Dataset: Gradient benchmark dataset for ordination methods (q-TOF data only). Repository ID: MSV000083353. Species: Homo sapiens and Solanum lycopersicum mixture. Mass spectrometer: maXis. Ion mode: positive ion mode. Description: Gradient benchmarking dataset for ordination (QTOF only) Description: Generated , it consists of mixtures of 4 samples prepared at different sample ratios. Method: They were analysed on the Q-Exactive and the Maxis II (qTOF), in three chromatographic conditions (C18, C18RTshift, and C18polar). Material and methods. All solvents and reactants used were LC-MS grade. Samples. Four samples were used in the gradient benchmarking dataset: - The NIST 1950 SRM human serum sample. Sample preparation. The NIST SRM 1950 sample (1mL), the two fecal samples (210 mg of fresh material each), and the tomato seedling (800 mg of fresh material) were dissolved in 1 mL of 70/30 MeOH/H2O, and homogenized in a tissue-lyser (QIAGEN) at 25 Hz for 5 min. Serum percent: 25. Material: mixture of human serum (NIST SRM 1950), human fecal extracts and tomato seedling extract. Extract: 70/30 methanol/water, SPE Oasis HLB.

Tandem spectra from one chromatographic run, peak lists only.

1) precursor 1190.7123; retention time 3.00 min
595.343 100;
596.349 33;
470.260 10;
595.295 10;
597.361 7;
633.305 6;
596.294 5;
471.277 5;
618.347 4;
593.335 4;
595.245 4

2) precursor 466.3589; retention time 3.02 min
430.331 100;
273.220 78;
431.333 37;
161.131 28;
255.211 18;
274.225 10;
166.090 10;
156.099 9;
432.330 8;
145.095 8;
162.101 7;
266.104 7;
131.052 7;
448.340 7;
383.298 6;
212.077 6;
174.138 5;
287.203 5

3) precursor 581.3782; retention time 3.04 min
456.286 100;
331.200 53;
457.292 36;
332.204 13;
152.108 10;
331.155 6;
430.105 6;
458.296 5;
120.080 5;
579.343 5;
180.099 4;
126.093 4;
139.035 3;
114.056 3;
178.061 3;
474.099 3;
456.193 3;
578.416 3

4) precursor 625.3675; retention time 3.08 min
622.029 100;
623.032 32;
540.006 15;
468.249 9;
593.332 6;
477.990 6;
558.016 5;
541.007 5;
344.172 4;
393.970 4;
469.253 3;
475.993 3;
455.989 2;
413.977 2;
594.336 2;
331.953 2;
415.973 2

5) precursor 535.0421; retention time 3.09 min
302.988 100;
348.974 38;
188.074 29;
303.993 14;
301.983 12;
300.991 11;
347.969 9;
304.989 9;
535.043 9;
349.981 7;
319.998 7;
293.954 6;
283.990 6;
311.974 5;
278.990 5;
350.969 5;
294.962 5;
310.165 5

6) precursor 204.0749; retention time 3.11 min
167.070 100;
139.055 95;
161.016 62;
166.065 56;
150.045 42;
195.066 41;
173.016 41;
126.046 40;
175.022 39;
162.018 39;
202.039 39;
174.011 38;
188.026 36;
179.065 35;
168.059 32;
189.010 31;
190.027 30;
163.048 28

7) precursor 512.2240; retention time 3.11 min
367.144 100;
512.218 50;
107.050 24;
395.141 23;
466.208 12;
368.142 12;
261.106 11;
250.122 11;
367.084 10;
236.109 6;
299.055 6;
93.067 6;
310.101 5;
119.087 5;
145.084 5;
468.326 5;
297.115 5;
265.148 5

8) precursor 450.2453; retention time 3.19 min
325.154 100;
430.332 28;
326.157 21;
431.338 10;
310.132 6;
251.117 5;
429.320 5;
450.240 4;
273.222 3;
128.067 3;
250.110 3;
274.226 3;
265.136 2;
307.142 2;
255.211 2;
126.091 2

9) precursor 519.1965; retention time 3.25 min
519.194 100;
473.184 29;
367.147 13;
261.100 8;
400.157 7;
374.177 4;
107.050 3;
129.104 3;
413.157 3;
337.095 3;
475.188 3;
175.075 3;
144.082 3;
167.074 3;
368.150 3;
347.091 2;
375.197 2;
474.175 2

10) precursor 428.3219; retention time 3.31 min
128.069 100;
161.129 31;
256.082 23;
271.207 23;
156.100 22;
410.305 19;
100.075 17;
140.106 17;
109.100 17;
122.094 17;
254.080 16;
107.045 16;
149.131 14;
161.098 14;
271.108 13;
316.192 12;
149.066 11;
145.100 11

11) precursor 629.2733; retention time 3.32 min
294.113 100;
400.153 94;
506.194 42;
342.146 36;
401.159 33;
107.049 31;
295.107 24;
417.189 22;
236.105 20;
381.173 17;
343.145 16;
329.182 16;
311.138 16;
507.199 14;
136.075 12;
622.036 9;
129.102 8;
133.064 8

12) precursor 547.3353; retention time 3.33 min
298.168 100;
422.245 54;
297.160 36;
547.328 32;
272.151 32;
299.171 24;
423.247 20;
271.143 9;
273.155 7;
420.232 4;
424.253 4;
225.136 4;
126.091 4;
283.146 3;
180.100 3;
300.168 3;
239.154 2;
255.151 2

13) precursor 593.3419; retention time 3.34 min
300.183 100;
299.174 43;
425.269 23;
593.334 21;
301.185 20;
468.253 12;
470.268 6;
426.275 6;
285.157 4;
469.257 3;
344.175 3;
345.179 3;
424.257 2

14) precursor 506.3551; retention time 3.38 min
273.222 100;
399.289 52;
255.210 46;
161.131 41;
151.074 38;
165.090 20;
428.317 18;
125.060 16;
274.224 14;
135.116 13;
488.339 12;
275.231 11;
162.142 11;
159.119 11;
400.291 11;
411.297 11;
163.073 10;
177.090 9

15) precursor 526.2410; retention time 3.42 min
367.142 100;
526.234 47;
368.143 23;
247.149 14;
217.134 14;
227.107 12;
120.077 11;
219.153 10;
107.050 10;
250.123 8;
245.133 8;
236.098 8;
261.099 7;
169.095 7;
471.227 6;
199.105 6;
166.084 6;
444.380 6

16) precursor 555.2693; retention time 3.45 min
553.236 100;
308.161 84;
482.225 68;
496.255 67;
269.127 56;
368.169 54;
130.065 54;
251.125 52;
126.088 50;
147.121 48;
213.141 47;
371.144 47;
227.143 45;
446.151 45;
513.239 44;
245.084 42;
256.124 42;
436.216 42

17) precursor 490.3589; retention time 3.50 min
273.221 100;
255.211 34;
412.321 34;
161.132 32;
135.079 26;
274.226 18;
443.316 17;
149.095 14;
147.080 12;
383.294 11;
413.322 9;
395.296 9;
256.215 6;
444.320 6;
147.117 5;
159.118 5;
271.206 3;
384.299 3

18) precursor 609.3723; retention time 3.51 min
484.280 100;
359.195 72;
485.279 30;
180.102 21;
360.203 11;
358.187 4;
482.156 4;
330.096 4;
344.168 3;
486.288 3;
126.092 3;
467.100 3;
241.048 3;
165.058 3;
305.182 3;
137.061 3;
607.224 3;
136.110 2

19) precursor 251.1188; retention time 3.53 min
182.049 100;
134.045 46;
165.023 20;
183.053 12;
167.025 7;
194.049 7;
152.056 5;
184.044 5;
135.049 4;
109.048 3;
140.027 3;
166.026 2

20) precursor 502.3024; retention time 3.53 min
382.345 100;
383.347 33;
133.067 7;
337.078 7;
345.138 6;
325.070 6;
207.066 5;
382.279 5;
190.088 5;
137.060 5;
191.071 4;
197.132 4;
223.078 4;
219.045 4;
83.086 4;
209.079 4;
373.098 4;
164.078 4

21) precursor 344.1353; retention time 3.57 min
194.094 100;
260.037 34;
261.040 30;
201.047 22;
190.032 21;
166.073 19;
232.040 19;
107.049 19;
174.055 19;
326.121 18;
194.026 18;
192.075 17;
132.081 16;
139.008 15;
115.053 15;
162.035 15;
173.069 15;
176.941 14

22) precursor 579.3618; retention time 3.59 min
436.176 100;
423.250 81;
422.244 68;
424.257 30;
304.121 20;
547.317 19;
316.118 19;
437.173 18;
454.185 17;
579.354 16;
299.173 13;
561.253 10;
562.262 9;
126.094 9;
301.184 8;
300.180 8;
425.264 7;
438.187 6

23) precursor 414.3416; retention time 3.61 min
414.336 100;
112.075 32;
161.132 8;
273.218 7;
255.212 4;
84.081 4;
140.103 3;
173.139 3;
164.101 2;
412.315 2;
178.122 2;
131.087 2;
133.104 2;
142.123 2;
147.114 2;
113.078 2;
124.112 2;
281.076 1

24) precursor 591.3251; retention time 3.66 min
466.232 100;
468.250 38;
465.229 37;
299.140 30;
591.317 27;
464.219 25;
467.242 24;
301.156 22;
344.173 21;
329.149 19;
450.202 18;
343.164 13;
406.210 13;
448.223 13;
589.304 10;
469.250 10;
300.144 9;
450.160 6

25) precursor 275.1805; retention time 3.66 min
241.169 100;
225.140 62;
227.155 52;
198.116 44;
226.146 37;
239.154 31;
136.074 28;
164.071 27;
197.106 25;
240.161 21;
242.172 20;
125.083 19;
210.115 16;
211.121 14;
228.156 14;
124.074 14;
269.135 13;
110.058 12

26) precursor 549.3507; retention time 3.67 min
300.182 100;
299.175 49;
549.343 25;
301.186 20;
425.266 19;
424.259 12;
426.270 6;
302.189 2

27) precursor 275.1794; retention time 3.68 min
241.170 100;
225.138 66;
226.146 65;
227.154 51;
197.106 34;
212.132 33;
198.112 30;
211.122 25;
239.156 25;
164.070 24;
240.160 22;
136.075 21;
110.061 18;
136.112 15;
124.075 14;
242.173 14;
271.144 14;
120.078 12

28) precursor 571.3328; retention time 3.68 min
322.164 100;
571.326 95;
446.242 86;
321.156 84;
323.171 64;
448.255 59;
447.251 51;
148.072 30;
449.259 25;
402.251 19;
202.081 14;
277.166 12;
315.162 11;
324.179 10;
327.171 10;
300.182 9;
301.176 8;
281.167 7

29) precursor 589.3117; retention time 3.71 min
466.233 100;
299.139 34;
464.218 21;
467.236 20;
465.223 10;
297.123 5;
300.142 5;
406.211 3;
421.236 2

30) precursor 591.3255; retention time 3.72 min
466.233 100;
299.139 40;
467.237 30;
591.317 19;
300.142 8;
468.240 5;
406.213 3;
464.219 2

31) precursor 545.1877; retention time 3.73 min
300.184 100;
299.176 54;
509.160 17;
389.102 17;
425.267 16;
545.183 15;
424.258 9;
377.103 8;
527.170 7;
257.044 7;
510.164 6;
269.045 5;
390.104 5;
133.066 4;
301.186 3;
285.152 2;
195.068 2;
255.151 2

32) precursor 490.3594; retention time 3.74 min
430.332 100;
273.221 62;
490.353 39;
412.321 35;
383.295 33;
431.335 29;
255.211 23;
161.132 22;
472.343 16;
274.225 13;
413.324 11;
384.298 10;
121.064 7;
161.096 6;
165.090 6;
473.345 5;
178.122 5;
256.215 5

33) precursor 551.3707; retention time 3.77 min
426.275 100;
301.191 53;
427.279 30;
302.194 10;
300.183 10;
428.282 4;
299.176 4;
166.085 2

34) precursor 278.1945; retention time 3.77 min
191.085 100;
218.109 73;
233.133 63;
205.100 57;
117.068 40;
105.068 36;
204.092 35;
179.084 33;
178.077 33;
203.084 31;
192.091 31;
155.085 29;
278.191 21;
129.069 18;
91.053 17;
193.101 16;
217.101 14;
219.113 12

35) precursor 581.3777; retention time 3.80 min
424.261 100;
549.342 62;
300.182 60;
422.243 49;
423.250 40;
425.260 37;
257.162 22;
299.178 19;
550.341 16;
301.186 14;
547.316 10;
285.159 10;
426.270 8;
245.170 7;
180.105 7;
408.222 6;
394.219 6;
259.176 6

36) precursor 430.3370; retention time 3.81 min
273.222 100;
430.331 91;
383.296 47;
161.132 30;
255.211 27;
165.092 18;
274.223 18;
384.296 16;
121.064 14;
414.339 12;
178.123 12;
159.116 11;
161.094 9;
215.178 9;
275.222 8;
412.322 8;
163.110 6;
401.309 6

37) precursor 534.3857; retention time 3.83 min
474.357 100;
534.379 46;
299.236 38;
475.360 33;
317.246 31;
456.347 31;
427.320 27;
516.366 15;
281.226 14;
428.321 11;
457.348 11;
255.212 9;
161.132 9;
178.123 8;
121.063 6;
165.090 6;
300.239 6;
318.252 5

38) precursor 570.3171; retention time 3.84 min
430.332 100;
490.355 45;
273.220 38;
412.322 38;
431.337 28;
383.294 27;
491.356 20;
510.289 17;
255.211 15;
472.344 13;
161.132 13;
413.325 12;
384.297 8;
274.227 8;
473.345 7;
570.319 5;
511.282 4;
552.297 4

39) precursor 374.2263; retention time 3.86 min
250.147 100;
235.125 46;
249.139 43;
221.105 26;
220.096 19;
251.149 14;
236.125 9;
229.918 8;
355.197 8;
290.942 8;
272.068 8;
222.107 6;
271.940 6;
206.085 6;
331.227 6;
288.985 5;
132.079 5;
247.930 5

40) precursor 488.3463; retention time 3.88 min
430.332 100;
271.205 100;
273.221 63;
161.132 58;
412.321 44;
383.295 28;
410.303 25;
255.212 23;
272.209 23;
149.095 22;
472.340 21;
431.333 20;
135.079 20;
441.299 19;
147.082 10;
384.297 10;
393.285 9;
162.134 8

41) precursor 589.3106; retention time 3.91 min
464.217 100;
297.123 42;
465.223 38;
466.232 20;
404.198 15;
462.209 15;
463.216 13;
299.146 12;
589.303 11;
180.099 10;
298.125 10;
406.213 8;
345.172 6;
558.006 6;
586.047 6;
344.168 6;
422.250 5;
294.116 4

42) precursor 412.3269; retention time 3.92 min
412.321 100;
271.207 17;
161.132 14;
112.077 12;
84.082 6;
410.244 6;
379.126 6;
410.314 6;
311.183 6;
276.107 5;
123.040 5;
145.104 5;
180.099 5;
102.950 5;
208.066 5;
309.102 5

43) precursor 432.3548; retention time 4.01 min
414.337 100;
415.340 32;
112.074 18;
430.331 16;
412.321 13;
255.213 9;
161.132 9;
273.222 9;
162.126 7;
271.207 6;
413.324 4;
140.106 3;
416.342 3;
394.307 3;
145.102 3;
396.320 2;
147.115 2;
171.116 2

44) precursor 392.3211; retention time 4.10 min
357.277 100;
374.303 41;
247.173 41;
109.101 40;
161.133 38;
147.115 31;
215.177 27;
243.209 27;
358.287 24;
275.200 22;
135.117 22;
261.186 20;
149.132 19;
119.085 19;
289.217 18;
177.122 18;
133.101 18;
221.149 17

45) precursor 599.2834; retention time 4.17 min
314.137 100;
308.127 39;
597.342 24;
180.097 23;
126.090 21;
597.270 15;
315.142 15;
337.207 14;
406.093 14;
267.101 13;
107.051 12;
201.052 12;
239.117 12;
155.111 11;
357.242 11;
596.351 11;
109.051 11;
289.104 11

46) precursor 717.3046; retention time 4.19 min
717.299 100;
580.270 12;
225.137 8;
180.102 7;
638.306 7;
563.260 6;
451.214 6;
417.206 5;
581.280 5;
136.072 5;
247.107 4;
433.193 4;
226.141 4;
255.172 4;
470.175 4;
268.157 4;
464.214 4;
391.223 4

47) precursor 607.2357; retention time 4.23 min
315.050 100;
316.052 18;
484.242 12;
480.127 11;
180.100 8;
317.151 6;
605.351 6;
166.085 5;
201.122 4;
314.993 4;
299.124 3;
466.189 3;
317.057 3;
605.217 3;
589.269 3;
239.128 3;
331.166 3;
604.394 3

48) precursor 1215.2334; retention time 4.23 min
274.093 100;
155.069 54;
204.087 27;
144.065 27;
186.075 24;
275.100 24;
292.101 21;
173.081 20;
256.081 20;
213.110 19;
217.084 18;
156.076 15;
495.182 13;
168.071 13;
316.114 11;
235.121 11;
243.098 10;
141.053 9

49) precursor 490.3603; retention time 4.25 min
430.331 100;
273.221 59;
255.210 42;
412.320 35;
383.295 32;
431.335 30;
472.341 16;
161.132 14;
428.316 11;
413.322 11;
178.123 10;
274.224 9;
271.206 9;
165.089 8;
121.064 8;
384.295 8;
256.214 7;
161.096 7

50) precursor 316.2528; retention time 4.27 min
85.027 100;
144.101 26;
155.140 8;
96.086 7;
257.175 7;
95.086 6;
149.138 6;
262.023 5;
87.037 5;
150.949 5

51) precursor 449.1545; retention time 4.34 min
286.027 100;
318.051 27;
288.021 22;
287.027 19;
258.030 13;
364.093 8;
86.058 8;
320.044 7;
319.056 5;
271.204 5;
346.084 4;
304.034 3;
319.004 3;
199.144 3;
327.136 3;
260.023 3;
429.302 3;
311.192 3

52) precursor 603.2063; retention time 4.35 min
480.131 100;
479.125 19;
406.093 18;
481.135 13;
315.042 7;
478.128 6;
480.247 6;
289.157 5;
603.206 5;
166.083 4;
407.091 4;
299.136 4;
337.203 4;
338.205 3;
168.099 3;
137.054 3;
463.133 2;
434.128 2

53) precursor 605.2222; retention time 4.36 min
480.129 100;
481.130 26;
315.049 22;
605.222 8;
479.114 7;
406.096 6;
482.133 6;
289.161 4;
126.091 4;
478.115 3;
603.195 3;
434.121 3;
462.115 3;
316.057 2;
271.149 2

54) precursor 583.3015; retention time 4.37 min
565.281 100;
523.270 73;
524.268 48;
566.285 35;
521.286 33;
522.287 16;
558.019 15;
525.284 14;
386.218 9;
373.210 9;
148.073 8;
285.158 7;
374.224 7;
581.291 7;
538.303 6;
180.102 6;
567.290 5;
167.069 5

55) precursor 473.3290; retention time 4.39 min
414.338 100;
273.221 77;
473.324 35;
385.312 25;
149.093 23;
415.339 20;
274.224 18;
255.212 17;
161.132 16;
396.325 14;
163.109 13;
456.349 11;
335.142 9;
147.115 8;
397.313 6;
145.101 5;
162.130 5;
471.308 5

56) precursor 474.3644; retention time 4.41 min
273.221 100;
414.336 96;
415.339 29;
161.132 27;
255.211 26;
385.310 23;
274.224 20;
149.096 17;
396.326 14;
456.347 11;
163.111 11;
386.312 8;
131.084 7;
162.131 6;
256.214 6;
397.317 5;
147.116 5;
457.349 4

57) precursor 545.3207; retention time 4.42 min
421.235 100;
420.228 84;
422.242 53;
406.215 24;
348.206 24;
299.138 19;
423.254 17;
543.328 17;
360.208 12;
299.171 10;
407.213 9;
319.167 8;
362.216 7;
211.123 7;
189.162 6;
173.104 6;
376.234 6;
424.253 6

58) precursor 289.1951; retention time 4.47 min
258.173 100;
228.126 100;
243.150 79;
213.102 49;
199.089 41;
259.146 33;
257.164 27;
229.135 22;
231.146 20;
200.090 18;
230.141 17;
214.106 16;
244.157 14;
215.154 14;
227.118 11;
200.135 11;
289.193 10;
274.160 9

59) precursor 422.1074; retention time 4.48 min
286.028 100;
288.023 23;
318.051 21;
258.032 18;
287.030 16;
260.030 6;
289.034 5;
105.067 4;
259.031 4;
320.049 4;
295.142 4;
243.068 4;
224.062 4;
420.366 4;
163.136 3;
161.128 3;
281.218 3;
318.918 3

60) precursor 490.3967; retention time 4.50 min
430.331 100;
273.221 57;
255.211 44;
412.320 36;
383.296 29;
431.335 28;
472.343 16;
161.132 14;
413.324 12;
274.226 10;
178.122 10;
256.216 9;
165.090 9;
147.117 8;
473.342 7;
384.297 7;
121.063 7;
173.132 6

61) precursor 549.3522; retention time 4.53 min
424.260 100;
300.183 84;
425.265 38;
299.177 32;
257.166 28;
301.187 22;
285.162 17;
426.271 9;
245.167 7;
547.356 6;
394.214 5;
126.089 5;
406.249 5;
180.103 5;
531.343 4;
423.253 4;
258.166 3;
273.165 3

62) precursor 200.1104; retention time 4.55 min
109.052 100;
108.044 30;
200.107 26;
107.075 20;
110.055 16;
106.063 15;
185.084 12;
180.077 7;
156.079 6;
170.094 5;
80.047 4;
163.144 4;
138.125 4;
154.978 4

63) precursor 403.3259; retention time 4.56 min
401.361 100;
400.357 64;
161.129 6;
385.309 5;
227.178 5;
147.118 5;
159.117 5;
133.970 4;
157.103 4;
187.145 4;
213.157 4;
171.116 4;
115.962 4;
199.152 4;
337.201 3;
367.297 3;
185.131 3;
145.103 3

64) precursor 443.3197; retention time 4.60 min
443.314 100;
137.069 65;
270.113 34;
287.141 14;
319.194 10;
426.222 10;
288.126 10;
206.124 10;
120.045 8;
165.090 8;
203.103 8;
189.092 7;
339.221 7;
283.168 6;
408.207 6;
203.076 6;
107.091 6;
227.072 6

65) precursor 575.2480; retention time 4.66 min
450.156 100;
330.096 64;
451.155 26;
331.098 10;
575.255 9;
312.091 6;
452.158 5;
304.116 4;
455.177 4;
123.046 3;
374.130 3;
135.111 3;
281.133 3;
571.999 2;
330.026 2;
166.092 2;
270.076 2;
573.297 2

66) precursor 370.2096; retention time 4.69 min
132.011 100;
310.184 43;
264.177 28;
324.202 27;
247.933 26;
189.161 21;
86.001 19;
370.208 19;
119.085 17;
221.133 15;
97.012 15;
146.028 15;
131.017 13;
206.189 13;
91.048 13;
271.928 12;
161.132 12;
312.185 12

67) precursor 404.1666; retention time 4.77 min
259.088 100;
277.099 75;
305.097 29;
260.087 21;
401.358 17;
278.098 11;
147.115 9;
233.126 9;
149.132 7;
269.166 6;
358.153 6;
93.070 5;
247.928 5;
259.050 5;
189.163 5;
243.117 5;
140.143 5;
380.126 5

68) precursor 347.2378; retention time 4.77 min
347.234 100;
175.086 98;
218.083 65;
221.093 56;
149.070 47;
287.213 43;
244.206 28;
130.065 27;
159.067 26;
158.060 22;
161.071 21;
192.066 21;
270.185 21;
330.205 20;
230.193 16;
176.088 12;
219.083 10;
222.097 10

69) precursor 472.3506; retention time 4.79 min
271.207 100;
412.321 67;
161.131 34;
149.095 19;
413.327 19;
472.345 14;
383.295 14;
272.210 12;
394.303 11;
412.274 10;
131.084 10;
253.197 9;
163.109 9;
384.295 8;
107.086 7;
159.121 7;
161.093 7;
454.333 6

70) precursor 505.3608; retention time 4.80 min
256.192 100;
255.185 81;
257.197 23;
381.277 17;
380.274 15;
382.283 11;
503.334 10;
241.171 9;
126.088 4;
95.085 3;
258.201 3;
151.110 3;
189.161 3;
247.126 3;
161.129 3;
297.152 3;
145.103 2;
383.274 2

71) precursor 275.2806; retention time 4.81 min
256.263 100;
102.091 21;
230.250 19;
257.266 19;
106.085 19;
212.234 13;
107.083 13;
213.921 12;
88.072 10;
167.917 6;
181.117 6

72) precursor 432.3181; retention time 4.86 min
430.370 100;
133.101 41;
215.179 39;
339.272 39;
255.210 35;
161.131 34;
147.113 31;
175.151 27;
412.355 25;
177.128 23;
254.203 23;
321.259 22;
149.131 22;
105.068 21;
140.143 21;
189.164 20;
414.302 20;
159.120 20

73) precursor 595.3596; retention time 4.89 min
180.102 100;
303.171 19;
181.104 12;
470.266 10;
345.184 4;
304.174 3;
305.185 2;
124.073 2;
126.091 2;
471.269 2

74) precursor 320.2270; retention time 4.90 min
123.042 100;
210.184 19;
256.260 14;
98.060 11;
147.100 7;
107.052 7;
120.056 7;
175.114 7;
119.084 7;
163.057 7;
267.061 6;
242.056 6;
149.060 6
